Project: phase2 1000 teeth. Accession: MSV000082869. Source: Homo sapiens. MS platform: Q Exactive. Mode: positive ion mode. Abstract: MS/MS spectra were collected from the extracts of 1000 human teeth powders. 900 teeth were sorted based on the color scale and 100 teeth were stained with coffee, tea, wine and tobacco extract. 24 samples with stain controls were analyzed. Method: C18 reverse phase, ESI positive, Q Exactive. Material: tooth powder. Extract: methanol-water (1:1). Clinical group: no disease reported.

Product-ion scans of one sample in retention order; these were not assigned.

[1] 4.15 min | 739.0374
mz:154.0774 | y:11; mz:214.9447 | y:4; mz:216.9449 | y:2
mz:274.9832 | y:4; mz:276.9808 | y:2; mz:369.0229 | y:72
mz:370.0261 | y:4; mz:371.0221 | y:100

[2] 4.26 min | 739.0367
mz:154.0773 | y:11; mz:214.9443 | y:4; mz:216.9456 | y:2
mz:274.9831 | y:5; mz:276.9807 | y:2; mz:369.0228 | y:79
mz:370.0258 | y:3; mz:371.0221 | y:100

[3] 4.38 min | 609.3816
mz:88.0378 | y:1; mz:113.0580 | y:4; mz:191.1035 | y:1
mz:251.1723 | y:3; mz:255.1692 | y:2; mz:269.1829 | y:2
mz:277.1511 | y:3; mz:293.1350 | y:9; mz:295.1618 | y:4
mz:317.2057 | y:2; mz:337.2108 | y:1; mz:339.1884 | y:28
mz:363.1880 | y:2; mz:461.3084 | y:2; mz:479.3206 | y:1
mz:521.3670 | y:3; mz:523.3454 | y:20; mz:565.3923 | y:2
mz:609.3881 | y:100

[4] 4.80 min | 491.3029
mz:113.0595 | y:100; mz:114.0628 | y:56; mz:115.0640 | y:25
mz:116.0670 | y:7

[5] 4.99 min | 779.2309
mz:135.0800 | y:5; mz:143.0699 | y:25; mz:154.0773 | y:12
mz:191.1061 | y:3; mz:197.9417 | y:5; mz:214.9445 | y:4
mz:272.9649 | y:3; mz:274.9806 | y:10; mz:353.0277 | y:3
mz:369.0226 | y:100; mz:779.2310 | y:36

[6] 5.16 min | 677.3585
mz:88.0391 | y:3; mz:113.0594 | y:41; mz:191.1037 | y:6
mz:212.1640 | y:4; mz:247.1297 | y:8; mz:251.1722 | y:25
mz:255.1696 | y:12; mz:275.1720 | y:2; mz:277.1512 | y:24
mz:293.1348 | y:24; mz:319.1983 | y:7; mz:321.1775 | y:39
mz:337.2085 | y:12; mz:363.1887 | y:14; mz:363.2266 | y:3
mz:385.2327 | y:4; mz:407.2143 | y:100; mz:461.3073 | y:8
mz:503.3553 | y:10; mz:505.3347 | y:30; mz:547.3622 | y:2
mz:589.3922 | y:7; mz:591.3727 | y:54; mz:633.4199 | y:6

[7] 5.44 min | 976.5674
mz:88.0391 | y:2; mz:113.0595 | y:100; mz:199.0961 | y:5
mz:217.1067 | y:6; mz:255.1697 | y:13; mz:385.2327 | y:23
mz:427.2430 | y:2

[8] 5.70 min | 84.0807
mz:84.0444 | y:100; mz:84.0556 | y:20; mz:84.0807 | y:52

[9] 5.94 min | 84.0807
mz:84.0443 | y:100; mz:84.0555 | y:15; mz:84.0807 | y:68

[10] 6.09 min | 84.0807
mz:81.5745 | y:7; mz:84.0807 | y:100

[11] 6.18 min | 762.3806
mz:111.0050 | y:5; mz:113.0596 | y:2; mz:143.0700 | y:13
mz:173.0957 | y:6; mz:228.1588 | y:1; mz:250.1406 | y:5
mz:517.2176 | y:2; mz:535.2289 | y:53; mz:579.2559 | y:5
mz:623.2443 | y:3; mz:654.3619 | y:1; mz:762.3806 | y:100

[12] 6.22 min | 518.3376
mz:185.9980 | y:4; mz:263.0460 | y:15; mz:319.1085 | y:37
mz:375.1713 | y:100; mz:431.2335 | y:45; mz:487.2961 | y:29
mz:518.3375 | y:10

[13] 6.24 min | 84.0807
mz:84.0443 | y:100; mz:84.0556 | y:18; mz:84.0807 | y:61

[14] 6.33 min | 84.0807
mz:82.2723 | y:6; mz:84.0807 | y:100

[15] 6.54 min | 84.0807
mz:84.0444 | y:100; mz:84.0555 | y:25; mz:84.0637 | y:21
mz:84.0807 | y:92

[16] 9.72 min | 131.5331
mz:88.0042 | y:28; mz:97.0094 | y:11; mz:103.9554 | y:15
mz:115.9639 | y:10; mz:121.9659 | y:100

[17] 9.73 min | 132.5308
mz:79.9967 | y:3; mz:80.9396 | y:2; mz:86.0964 | y:4
mz:88.0042 | y:11; mz:89.0019 | y:100; mz:97.0094 | y:6
mz:98.0071 | y:45; mz:100.0141 | y:4; mz:101.0109 | y:5
mz:103.9554 | y:14; mz:112.0178 | y:4; mz:115.9639 | y:5
mz:117.9593 | y:35; mz:118.9673 | y:5; mz:121.9660 | y:97
mz:122.9697 | y:7

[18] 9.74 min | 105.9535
mz:75.0309 | y:14; mz:82.9380 | y:32; mz:88.0505 | y:80
mz:88.0755 | y:63; mz:100.9481 | y:18; mz:105.9536 | y:100

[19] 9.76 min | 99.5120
mz:82.0651 | y:3; mz:83.0856 | y:3; mz:88.0042 | y:100
mz:92.9480 | y:3; mz:97.0094 | y:54

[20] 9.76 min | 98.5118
mz:77.9987 | y:11; mz:81.0446 | y:4; mz:82.0288 | y:2
mz:87.0040 | y:100; mz:90.9476 | y:26; mz:96.0093 | y:7

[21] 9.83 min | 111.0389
mz:77.9988 | y:3; mz:78.9987 | y:3; mz:79.0179 | y:8
mz:87.0040 | y:38; mz:88.0041 | y:100; mz:90.9476 | y:4
mz:94.0287 | y:2; mz:96.0091 | y:2; mz:97.0094 | y:46
mz:99.0134 | y:4

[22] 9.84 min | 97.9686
mz:77.9988 | y:9; mz:86.0063 | y:9; mz:87.0040 | y:100
mz:90.9475 | y:37; mz:96.0091 | y:8

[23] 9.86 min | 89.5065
mz:77.9988 | y:11; mz:87.0040 | y:100

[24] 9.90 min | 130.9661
mz:77.9988 | y:13; mz:87.0040 | y:100; mz:88.0041 | y:9
mz:90.9475 | y:3; mz:96.0091 | y:6; mz:97.0093 | y:3
mz:99.0135 | y:4; mz:107.9502 | y:3; mz:113.9635 | y:80
mz:114.9660 | y:3; mz:115.9637 | y:3; mz:125.9607 | y:4

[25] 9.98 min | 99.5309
mz:79.0180 | y:24; mz:81.0699 | y:3; mz:82.0289 | y:4
mz:82.0652 | y:3; mz:83.0127 | y:2; mz:83.0493 | y:3
mz:83.0856 | y:3; mz:87.0040 | y:15; mz:88.0042 | y:100
mz:90.9476 | y:9; mz:97.0094 | y:56
